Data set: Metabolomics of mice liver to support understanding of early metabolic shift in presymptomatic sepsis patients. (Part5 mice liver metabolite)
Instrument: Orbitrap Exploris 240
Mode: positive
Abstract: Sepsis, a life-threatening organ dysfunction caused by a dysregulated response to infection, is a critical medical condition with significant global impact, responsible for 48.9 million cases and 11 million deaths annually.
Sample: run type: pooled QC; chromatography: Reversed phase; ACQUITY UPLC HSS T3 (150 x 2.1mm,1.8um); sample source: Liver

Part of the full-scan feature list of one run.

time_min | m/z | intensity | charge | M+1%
6.87 | 515.737 | 7.8e5 | 2 | 49
6.87 | 571.356 | 7.6e5 | - | -
6.87 | 683.381 | 5.0e5 | 1 | 58
6.87 | 668.113 | 4.1e5 | - | -
6.87 | 173.117 | 4.0e5 | - | -
6.87 | 668.364 | 3.7e5 | - | -
6.87 | 504.787 | 3.0e5 | - | -
6.87 | 809.409 | 1.8e5 | 3 | 116
6.88 | 623.317 | 1.1e6 | 2 | 66
6.88 | 155.107 | 8.7e5 | - | -
6.88 | 652.412 | 6.9e5 | - | -
6.88 | 521.239 | 6.7e5 | 2 | 47
6.88 | 488.813 | 6.0e5 | - | -
6.88 | 472.313 | 5.7e5 | - | -
6.88 | 350.207 | 5.4e5 | - | -
6.88 | 607.819 | 4.8e5 | - | -
6.88 | 372.189 | 2.9e5 | - | -
6.88 | 505.949 | 2.7e5 | 3 | 109
6.88 | 655.870 | 1.6e5 | - | -
6.88 | 807.429 | 1.6e5 | - | -
6.88 | 807.178 | 1.5e5 | - | -
6.88 | 186.149 | 1.3e5 | - | -
6.89 | 582.659 | 1.4e6 | 3 | 101
6.89 | 757.396 | 7.5e5 | - | -
6.89 | 575.354 | 7.0e5 | 2 | 54
6.89 | 757.144 | 6.8e5 | 2 | 59
6.89 | 718.722 | 5.0e5 | 3 | 111
6.89 | 571.319 | 4.4e5 | - | -
6.89 | 403.234 | 4.0e5 | - | -
6.89 | 413.276 | 3.8e5 | - | -
6.89 | 109.101 | 3.7e5 | - | -
6.89 | 631.995 | 3.7e5 | - | -
6.89 | 564.990 | 3.3e5 | - | -
6.89 | 785.934 | 3.0e5 | - | -
6.89 | 781.091 | 3.0e5 | 3 | 76
6.89 | 708.067 | 2.5e5 | 3 | 124
6.89 | 571.570 | 2.4e5 | - | -
6.89 | 781.204 | 2.4e5 | - | -
6.89 | 607.569 | 2.0e5 | - | -
6.89 | 695.373 | 2.0e5 | - | -
6.89 | 805.057 | 2.0e5 | - | -
6.89 | 590.319 | 1.6e5 | - | -
6.89 | 407.229 | 1.5e5 | - | -
6.89 | 720.387 | 1.2e5 | - | -
6.90 | 443.287 | 1.2e6 | - | -
6.90 | 594.806 | 8.7e5 | 2 | 94
6.90 | 708.714 | 6.5e5 | 3 | 101
6.90 | 373.245 | 4.7e5 | - | -
6.90 | 756.895 | 4.4e5 | - | -
6.90 | 95.085 | 3.8e5 | - | -
6.90 | 352.166 | 3.5e5 | - | -
6.90 | 140.107 | 3.5e5 | - | -
6.90 | 761.088 | 3.3e5 | 3 | 155
6.90 | 548.811 | 2.6e5 | - | -
6.90 | 389.219 | 2.1e5 | - | -
6.90 | 784.931 | 1.8e5 | - | -
6.90 | 308.900 | 1.2e5 | - | -
6.91 | 696.870 | 7.7e5 | 2 | 82
6.91 | 316.223 | 5.7e5 | - | -
6.91 | 331.163 | 4.9e5 | - | -
6.91 | 613.362 | 4.2e5 | - | -
6.91 | 679.181 | 3.5e5 | - | -
6.91 | 678.981 | 2.9e5 | - | -
6.91 | 763.444 | 2.7e5 | - | -
6.91 | 686.380 | 1.4e5 | - | -
6.91 | 136.022 | 1.3e5 | - | -
6.92 | 146.118 | 1.1e6 | - | -
6.92 | 173.081 | 4.6e5 | - | -
6.92 | 696.437 | 4.5e5 | - | -
6.92 | 357.236 | 4.0e5 | - | -
6.92 | 348.723 | 3.8e5 | - | -
6.92 | 335.137 | 3.3e5 | - | -
6.92 | 638.370 | 2.8e5 | - | -
6.92 | 722.422 | 2.7e5 | 2 | 115
6.92 | 556.758 | 2.5e5 | - | -
6.92 | 811.872 | 2.4e5 | - | -
6.92 | 637.362 | 2.2e5 | - | -
6.92 | 647.672 | 1.9e5 | - | -
6.92 | 650.350 | 1.9e5 | - | -
6.92 | 403.255 | 1.5e5 | - | -
6.93 | 784.753 | 9.2e5 | 3 | 124
6.93 | 463.726 | 5.3e5 | - | -
6.93 | 362.211 | 5.1e5 | - | -
6.93 | 340.163 | 3.9e5 | - | -
6.93 | 811.670 | 3.8e5 | - | -
6.93 | 689.711 | 3.5e5 | - | -
6.93 | 763.644 | 3.1e5 | - | -
6.93 | 832.128 | 2.6e5 | - | -
6.93 | 864.434 | 2.6e5 | - | -
6.93 | 128.107 | 1.8e5 | - | -
6.93 | 676.728 | 1.7e5 | - | -
6.93 | 801.429 | 1.5e5 | - | -
6.94 | 733.085 | 1.3e6 | 3 | 132
6.94 | 276.181 | 1.0e6 | - | -
6.94 | 360.213 | 7.1e5 | - | -
6.94 | 364.222 | 6.6e5 | - | -
6.94 | 530.302 | 5.8e5 | - | -
6.94 | 343.165 | 5.4e5 | - | -
6.94 | 747.607 | 5.3e5 | - | -
6.94 | 747.807 | 5.0e5 | - | -
